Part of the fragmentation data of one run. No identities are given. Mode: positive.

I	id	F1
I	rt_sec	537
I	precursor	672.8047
87.051 : 88
89.066 : 156
99.086 : 195
115.082 : 252
117.096 : 441
133.091 : 288
144.082 : 94
157.121 : 97
166.095 : 70
173.102 : 70
175.137 : 230
177.115 : 185
233.179 : 109
331.210 : 72
349.186 : 74
389.254 : 156
433.276 : 73
447.299 : 199
448.280 : 73
461.286 : 67
491.309 : 83
503.315 : 68
505.340 : 104
506.305 : 68
525.298 : 83
535.346 : 87
563.371 : 89
593.384 : 76
621.415 : 98
641.363 : 106
665.438 : 74
669.444 : 147
669.775 : 91
669.959 : 98
670.457 : 1000
670.957 : 764

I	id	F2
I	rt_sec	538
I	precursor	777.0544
87.050 : 159
99.085 : 281
103.044 : 247
108.092 : 149
115.080 : 363
117.096 : 1000
133.091 : 161
157.124 : 389
175.136 : 788
176.140 : 102
179.103 : 181
186.127 : 386
206.144 : 104
215.150 : 154
233.177 : 344
244.166 : 134
291.219 : 102
313.201 : 149
331.212 : 138
371.242 : 108
375.203 : 237
389.256 : 243
390.254 : 103
433.245 : 200
447.295 : 331
491.286 : 258
505.332 : 262
549.325 : 244
550.329 : 128
563.378 : 179
607.364 : 182
608.372 : 104
621.418 : 147
665.410 : 369
666.410 : 169
723.448 : 200

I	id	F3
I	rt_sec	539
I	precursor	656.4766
87.050 : 228
89.063 : 243
99.084 : 225
115.080 : 436
117.095 : 1000
133.091 : 614
144.080 : 135
157.127 : 375
166.096 : 157
175.138 : 802
177.116 : 491
221.141 : 209
233.180 : 324
314.201 : 157
331.209 : 193
349.184 : 181
389.254 : 507
397.235 : 168
419.271 : 150
447.300 : 341
459.286 : 169
463.293 : 158
481.257 : 148
484.295 : 185
493.279 : 135
505.334 : 362
542.344 : 147
549.363 : 154
563.373 : 232
579.368 : 165
597.343 : 155
621.419 : 279
625.390 : 152
654.415 : 258

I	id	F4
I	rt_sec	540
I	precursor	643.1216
81.038 : 162
87.049 : 358
89.066 : 399
99.086 : 341
115.080 : 205
117.096 : 1000
133.090 : 736
144.080 : 265
157.127 : 450
175.137 : 780
177.115 : 294
188.107 : 163
233.180 : 245
291.222 : 162
313.199 : 182
331.207 : 208
349.188 : 191
371.244 : 175
389.254 : 383
393.216 : 187
405.249 : 186
410.256 : 191
411.247 : 209
437.242 : 182
447.295 : 358
505.337 : 316
509.302 : 202
537.331 : 166
563.381 : 365
579.371 : 160
593.388 : 163
623.411 : 160
640.416 : 250

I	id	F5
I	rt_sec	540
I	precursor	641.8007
81.037 : 193
87.049 : 308
89.065 : 343
99.085 : 350
108.091 : 236
115.079 : 386
117.095 : 1000
133.090 : 520
144.082 : 194
157.126 : 339
166.096 : 173
175.138 : 707
177.117 : 364
233.179 : 434
313.202 : 356
371.237 : 203
375.226 : 194
389.257 : 601
433.275 : 167
437.238 : 232
447.292 : 458
477.299 : 172
491.319 : 303
495.281 : 186
505.335 : 457
549.355 : 192
553.318 : 250
563.373 : 313
565.358 : 183
611.362 : 195
621.423 : 243
639.404 : 460
639.914 : 192

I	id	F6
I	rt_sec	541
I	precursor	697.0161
87.050 : 137
99.085 : 316
108.091 : 257
115.080 : 201
117.096 : 1000
133.090 : 72
157.108 : 189
157.127 : 309
175.137 : 617
177.116 : 73
186.129 : 258
197.121 : 71
215.151 : 152
233.178 : 448
313.202 : 169
331.212 : 274
367.274 : 70
371.241 : 135
389.254 : 586
390.262 : 118
429.287 : 121
447.295 : 625
448.298 : 131
487.328 : 87
505.338 : 552
506.342 : 179
545.369 : 95
563.376 : 472
564.380 : 115
621.419 : 424
622.422 : 130
645.098 : 72
679.457 : 311
680.465 : 136
693.782 : 76
694.131 : 74

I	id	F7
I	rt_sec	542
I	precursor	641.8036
87.049 : 196
89.066 : 256
99.087 : 235
108.089 : 158
115.080 : 230
117.096 : 1000
133.091 : 522
144.083 : 324
157.126 : 280
166.096 : 166
175.137 : 800
177.116 : 330
233.179 : 308
313.201 : 264
331.216 : 242
371.241 : 167
389.251 : 608
433.261 : 254
437.238 : 374
447.291 : 661
448.299 : 174
491.307 : 172
495.277 : 269
505.332 : 521
520.326 : 152
549.353 : 183
553.323 : 350
563.375 : 419
564.390 : 146
578.371 : 207
611.360 : 341
621.416 : 346
639.414 : 329
639.658 : 158
639.752 : 156
640.083 : 255

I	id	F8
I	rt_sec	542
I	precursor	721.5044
87.050 : 248
89.064 : 249
99.086 : 305
115.081 : 329
117.095 : 1000
133.090 : 776
144.082 : 328
151.087 : 131
157.127 : 557
166.094 : 248
175.137 : 719
177.115 : 501
188.108 : 123
210.120 : 130
233.179 : 430
291.220 : 189
363.201 : 172
389.256 : 143
393.212 : 136
421.247 : 148
435.261 : 153
437.238 : 178
447.293 : 147
477.300 : 132
479.281 : 149
491.315 : 132
507.321 : 199
581.353 : 128
609.376 : 135
623.403 : 155
655.396 : 125
683.422 : 201
699.406 : 127

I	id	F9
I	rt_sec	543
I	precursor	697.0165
87.049 : 252
99.085 : 333
108.091 : 262
115.080 : 347
117.095 : 1000
133.089 : 192
157.109 : 267
157.126 : 498
175.137 : 749
176.141 : 100
177.116 : 179
186.128 : 209
233.178 : 370
255.160 : 121
273.170 : 96
291.219 : 96
313.202 : 201
331.211 : 232
371.242 : 219
389.252 : 664
390.257 : 134
447.296 : 774
448.299 : 186
487.320 : 97
505.335 : 621
506.342 : 209
563.378 : 552
564.376 : 212
621.420 : 308
622.424 : 141
679.458 : 284
680.464 : 105
693.460 : 521
693.790 : 801
694.124 : 572
694.459 : 334

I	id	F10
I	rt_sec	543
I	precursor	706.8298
87.050 : 230
89.065 : 363
99.085 : 315
115.080 : 231
117.096 : 1000
133.090 : 607
157.126 : 282
166.093 : 190
175.136 : 619
177.118 : 398
188.108 : 139
233.178 : 356
349.186 : 142
363.201 : 133
377.215 : 144
389.254 : 236
393.209 : 191
435.259 : 128
437.241 : 155
447.294 : 152
449.271 : 162
463.288 : 142
493.298 : 133
507.313 : 126
535.342 : 123
551.341 : 128
565.359 : 131
567.338 : 147
581.351 : 143
623.397 : 195
625.380 : 138
639.395 : 194
667.430 : 183
681.439 : 145
683.422 : 150
697.438 : 180

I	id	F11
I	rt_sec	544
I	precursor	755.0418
81.036 : 126
87.049 : 184
99.085 : 257
115.080 : 368
117.061 : 183
117.095 : 1000
157.109 : 356
157.127 : 428
175.099 : 188
175.138 : 927
186.128 : 282
215.148 : 144
215.167 : 132
233.179 : 455
262.200 : 126
291.220 : 131
313.197 : 132
331.211 : 144
389.213 : 222
389.255 : 291
390.254 : 133
447.260 : 312
447.295 : 283
505.300 : 200
505.330 : 214
506.334 : 138
563.372 : 290
621.385 : 281
679.423 : 270
737.464 : 284
751.508 : 262
751.819 : 134
752.158 : 257
752.493 : 396
752.829 : 364
753.167 : 155

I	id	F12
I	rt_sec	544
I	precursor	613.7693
87.050 : 324
89.065 : 188
99.084 : 138
108.092 : 127
115.079 : 299
117.096 : 738
133.091 : 349
157.126 : 208
175.137 : 535
177.116 : 329
223.066 : 402
225.047 : 193
233.177 : 288
285.012 : 318
299.064 : 342
313.196 : 165
331.210 : 242
349.183 : 144
355.072 : 1000
356.072 : 459
357.068 : 222
359.032 : 163
371.104 : 208
371.236 : 144
387.238 : 127
389.251 : 357
407.225 : 171
418.254 : 166
433.280 : 170
447.294 : 361
491.320 : 117
505.333 : 434
563.368 : 318
581.350 : 241
611.391 : 274
611.892 : 213

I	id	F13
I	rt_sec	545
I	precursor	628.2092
73.053 : 92
91.063 : 69
117.096 : 48
149.049 : 58
167.060 : 85
175.137 : 34
223.067 : 601
224.067 : 103
225.047 : 279
226.047 : 60
267.002 : 63
281.055 : 103
285.012 : 410
286.012 : 96
287.010 : 55
297.085 : 76
299.064 : 566
300.065 : 148
301.062 : 73
303.023 : 42
341.022 : 46
355.072 : 1000
356.073 : 326
357.070 : 170
358.071 : 38
359.031 : 258
360.031 : 79
361.029 : 44
371.104 : 238
372.104 : 87
373.089 : 60
429.091 : 81
430.091 : 46
445.121 : 35
447.293 : 35

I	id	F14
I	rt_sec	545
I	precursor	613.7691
87.048 : 269
89.066 : 297
99.085 : 270
115.080 : 217
117.095 : 917
133.090 : 447
157.126 : 360
167.061 : 190
175.136 : 552
177.116 : 301
223.067 : 558
233.176 : 254
285.014 : 575
299.065 : 302
313.200 : 269
331.207 : 201
349.183 : 362
355.073 : 1000
356.073 : 472
357.071 : 199
359.030 : 288
371.101 : 196
371.240 : 309
389.253 : 707
407.223 : 257
447.293 : 641
448.298 : 169
465.269 : 179
476.301 : 204
505.335 : 502
523.311 : 278
563.375 : 558
564.375 : 207
581.352 : 338
611.388 : 342

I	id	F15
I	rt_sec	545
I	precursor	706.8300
87.049 : 470
89.065 : 318
99.086 : 335
115.081 : 247
117.095 : 1000
133.090 : 593
144.081 : 183
157.127 : 221
166.094 : 185
175.136 : 464
177.115 : 462
188.106 : 158
233.179 : 227
349.181 : 124
377.220 : 134
389.241 : 202
393.216 : 176
419.261 : 159
433.273 : 124
437.237 : 124
440.269 : 124
505.338 : 228
535.349 : 158
553.322 : 169
565.363 : 141
593.384 : 139
611.359 : 120
623.393 : 129
625.381 : 126
649.111 : 237
665.441 : 119
669.406 : 128
681.451 : 141
695.448 : 190
699.419 : 130
703.453 : 131

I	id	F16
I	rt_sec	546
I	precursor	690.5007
87.049 : 284
89.066 : 239
99.085 : 332
115.081 : 466
117.096 : 1000
133.091 : 592
144.080 : 219
157.127 : 288
175.137 : 785
177.116 : 380
233.177 : 238
291.220 : 140
313.201 : 143
363.202 : 158
371.237 : 136
377.218 : 156
389.252 : 250
419.265 : 161
435.256 : 138
447.290 : 322
449.275 : 127
505.328 : 232
507.313 : 145
563.373 : 136
579.368 : 142
609.380 : 146
621.420 : 168
623.400 : 135
639.403 : 157
651.432 : 129
653.415 : 140
681.445 : 209
687.433 : 138
688.116 : 357
688.441 : 342
688.782 : 419

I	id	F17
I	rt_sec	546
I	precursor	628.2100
73.053 : 97
91.063 : 81
117.095 : 97
149.049 : 90
167.060 : 94
175.138 : 58
223.067 : 564
224.067 : 114
225.047 : 305
226.047 : 66
267.002 : 50
281.055 : 111
285.013 : 417
286.012 : 79
287.011 : 63
297.085 : 58
299.065 : 570
300.065 : 132
301.064 : 78
341.019 : 61
355.073 : 1000
356.072 : 392
357.070 : 217
359.032 : 276
360.032 : 82
361.029 : 51
371.106 : 232
372.102 : 67
373.095 : 81
429.091 : 74
430.092 : 48
447.295 : 52
505.340 : 47
624.742 : 64
625.074 : 133
625.404 : 91

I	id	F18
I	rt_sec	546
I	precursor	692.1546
87.049 : 386
89.065 : 404
99.086 : 527
115.080 : 491
117.096 : 1000
133.091 : 643
157.127 : 358
166.094 : 182
175.137 : 712
177.115 : 460
188.107 : 156
233.176 : 355
313.201 : 193
355.266 : 160
371.241 : 152
389.253 : 214
405.245 : 148
435.262 : 165
447.293 : 289
449.282 : 205
477.303 : 227
505.340 : 207
521.336 : 149
563.375 : 225
564.378 : 145
579.374 : 151
593.376 : 142
623.399 : 179
625.371 : 154
637.404 : 188
639.402 : 151
653.409 : 174
679.460 : 211
681.444 : 148
688.788 : 181
689.117 : 190

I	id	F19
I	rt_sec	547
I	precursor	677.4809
87.049 : 461
89.065 : 543
97.070 : 192
99.086 : 354
115.080 : 500
117.096 : 1000
133.091 : 822
144.080 : 221
157.127 : 466
175.136 : 602
177.116 : 450
197.120 : 222
233.177 : 256
313.203 : 239
349.189 : 203
363.201 : 222
377.224 : 215
389.247 : 197
391.235 : 200
421.242 : 226
447.291 : 259
449.275 : 251
463.286 : 244
465.267 : 212
477.302 : 217
505.325 : 244
507.317 : 222
521.327 : 292
563.379 : 196
565.366 : 223
609.380 : 252
623.396 : 314
667.421 : 190
674.093 : 210
674.432 : 199

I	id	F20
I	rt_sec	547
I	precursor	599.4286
81.036 : 149
87.048 : 359
89.063 : 148
99.083 : 204
108.091 : 187
115.080 : 209
117.096 : 1000
118.099 : 200
133.089 : 372
144.081 : 145
157.125 : 220
175.137 : 497
177.116 : 168
233.178 : 366
234.182 : 134
305.162 : 147
313.199 : 263
331.212 : 301
363.204 : 176
371.246 : 138
389.251 : 553
390.255 : 146
396.243 : 171
421.239 : 171
425.262 : 138
447.294 : 591
448.296 : 130
479.286 : 231
483.304 : 184
505.335 : 388
506.341 : 135
512.320 : 144
512.835 : 141
537.328 : 245
563.375 : 278
595.362 : 301

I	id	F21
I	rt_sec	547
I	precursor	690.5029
87.050 : 354
89.065 : 234
99.086 : 312
115.080 : 308
117.096 : 1000
118.098 : 124
133.092 : 661
144.082 : 193
157.127 : 266
175.136 : 583
177.115 : 249
186.129 : 153
233.177 : 180
355.266 : 260
389.253 : 281
391.230 : 145
405.251 : 133
433.275 : 152
437.242 : 149
447.292 : 302
477.303 : 122
505.336 : 347
521.328 : 130
535.343 : 144
549.355 : 140
563.378 : 140
564.357 : 155
565.358 : 140
579.370 : 145
583.329 : 131
621.416 : 255
637.411 : 143
681.437 : 154
688.110 : 407
688.445 : 480
688.783 : 336

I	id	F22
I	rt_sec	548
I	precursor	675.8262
87.049 : 299
89.066 : 336
99.086 : 428
103.044 : 167
108.091 : 177
115.080 : 348
117.096 : 1000
133.090 : 846
144.082 : 276
157.127 : 586
166.095 : 193
175.137 : 833
177.115 : 491
221.144 : 169
233.180 : 397
389.248 : 189
391.233 : 215
433.276 : 210
435.257 : 184
447.296 : 347
449.276 : 182
463.280 : 152
477.301 : 164
491.313 : 171
505.338 : 249
535.343 : 163
579.375 : 163
593.386 : 159
595.363 : 154
607.396 : 172
623.404 : 161
639.395 : 177
651.424 : 159
669.402 : 187
673.439 : 155
674.105 : 261

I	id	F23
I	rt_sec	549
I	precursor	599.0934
87.049 : 311
89.066 : 296
99.085 : 425
108.091 : 207
115.080 : 530
117.096 : 938
133.088 : 285
157.126 : 482
175.137 : 633
177.119 : 264
186.127 : 266
233.178 : 260
283.178 : 193
305.162 : 222
313.205 : 308
331.213 : 562
363.200 : 457
371.243 : 264
389.252 : 1000
390.255 : 251
396.245 : 186
421.243 : 196
447.293 : 901
448.294 : 195
454.282 : 323
479.285 : 316
483.306 : 234
503.319 : 188
505.335 : 761
537.326 : 314
541.349 : 186
563.375 : 461
595.362 : 464
595.727 : 400
596.059 : 344
596.374 : 247

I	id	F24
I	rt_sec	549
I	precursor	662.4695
87.048 : 271
89.066 : 371
99.086 : 451
115.081 : 352
117.096 : 1000
133.090 : 703
157.126 : 418
175.136 : 572
177.117 : 460
233.179 : 314
313.200 : 167
349.186 : 178
363.199 : 205
389.251 : 287
391.233 : 286
405.251 : 215
419.269 : 228
447.290 : 319
449.273 : 183
463.287 : 202
477.303 : 219
479.284 : 171
507.319 : 167
521.334 : 200
535.351 : 252
551.351 : 183
563.378 : 190
565.362 : 186
593.389 : 229
609.387 : 196
623.392 : 186
637.406 : 162
639.396 : 204
651.426 : 191
653.413 : 196
659.428 : 196

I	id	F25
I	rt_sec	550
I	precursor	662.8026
87.049 : 241
89.065 : 208
99.086 : 311
115.079 : 256
117.095 : 1000
133.090 : 556
144.082 : 392
157.127 : 449
175.137 : 710
177.116 : 398
233.178 : 326
319.176 : 138
331.208 : 164
347.206 : 165
349.185 : 144
363.203 : 139
371.238 : 156
389.258 : 295
405.246 : 235
419.265 : 149
433.271 : 190
437.237 : 168
447.294 : 337
463.291 : 187
477.303 : 201
493.299 : 193
505.329 : 176
535.343 : 211
563.376 : 204
579.369 : 155
623.409 : 178
637.411 : 180
651.430 : 146
653.409 : 144
659.763 : 202

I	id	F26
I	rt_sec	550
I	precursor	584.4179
89.065 : 202
99.086 : 303
115.079 : 214
117.096 : 927
133.089 : 395
157.107 : 207
157.127 : 223
175.136 : 524
177.116 : 286
233.181 : 386
299.141 : 356
313.200 : 372
331.215 : 242
371.243 : 360
374.236 : 169
377.217 : 382
389.253 : 1000
403.250 : 293
429.285 : 207
432.272 : 236
435.255 : 214
436.263 : 162
447.295 : 762
448.301 : 167
490.312 : 189
491.319 : 157
505.337 : 495
506.340 : 157
551.342 : 277
563.383 : 414
564.390 : 168
582.374 : 203

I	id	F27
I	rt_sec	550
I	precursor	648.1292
87.049 : 363
89.065 : 351
99.087 : 369
115.080 : 339
117.096 : 1000
133.090 : 667
144.081 : 258
147.106 : 182
157.128 : 395
175.138 : 785
177.117 : 362
233.178 : 360
361.219 : 178
371.245 : 177
377.214 : 179
389.252 : 231
391.234 : 238
405.249 : 354
419.262 : 241
435.259 : 253
447.296 : 270
449.274 : 247
463.292 : 180
477.301 : 199
505.334 : 290
521.328 : 223
535.352 : 245
537.326 : 182
565.355 : 178
593.379 : 196
595.369 : 191
623.403 : 276
637.409 : 230

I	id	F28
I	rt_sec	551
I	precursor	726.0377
87.049 : 186
89.066 : 70
99.085 : 304
101.101 : 70
108.091 : 205
115.080 : 244
117.096 : 1000
133.090 : 184
137.112 : 120
157.127 : 435
175.137 : 634
177.119 : 128
186.127 : 274
215.148 : 122
233.178 : 426
273.191 : 69
291.218 : 167
313.201 : 168
331.211 : 196
371.241 : 77
389.252 : 444
390.257 : 81
447.295 : 588
448.296 : 197
505.338 : 523
506.339 : 127
545.364 : 69
561.365 : 69
563.378 : 477
564.379 : 143
621.420 : 399
622.425 : 166
679.460 : 293
680.467 : 127
722.804 : 76
723.474 : 69

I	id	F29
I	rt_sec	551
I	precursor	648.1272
87.049 : 263
89.066 : 433
99.086 : 312
115.079 : 368
117.096 : 1000
133.090 : 726
157.127 : 352
175.137 : 621
177.116 : 381
233.179 : 370
349.189 : 156
389.251 : 232
391.238 : 152
405.251 : 206
419.265 : 172
433.276 : 154
447.291 : 295
449.274 : 207
463.288 : 180
493.299 : 169
505.336 : 219
521.327 : 193
549.358 : 193
563.383 : 238
579.375 : 166
607.399 : 164
609.384 : 185
637.413 : 229

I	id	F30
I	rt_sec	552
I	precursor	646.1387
87.050 : 447
89.065 : 491
99.085 : 338
115.080 : 330
117.096 : 1000
133.090 : 516
157.127 : 383
175.137 : 931
176.141 : 170
177.118 : 297
233.179 : 359
363.202 : 184
389.254 : 259
405.250 : 282
407.229 : 196
419.264 : 171
433.276 : 201
447.285 : 203
449.271 : 190
477.309 : 201
491.319 : 183
505.330 : 341
507.315 : 196
509.297 : 224
563.372 : 361
565.357 : 170
623.403 : 236
625.386 : 199
642.915 : 180
643.172 : 202
643.416 : 360
643.668 : 214

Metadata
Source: Mus musculus
MS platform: impact
Preparation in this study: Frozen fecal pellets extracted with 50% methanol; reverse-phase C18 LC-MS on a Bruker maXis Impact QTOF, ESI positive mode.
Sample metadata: health: Chagas disease (infected); time: day 10 post-infection; latitude and longitude as deposited: 32.84 N, 117.26 W; treatment: Trypanosoma cruzi infection (CL+Luc); extract: 50% methanol; infection phase: post; method: LC-MS C18 positive ESI, maXis Impact; material: feces
Accession: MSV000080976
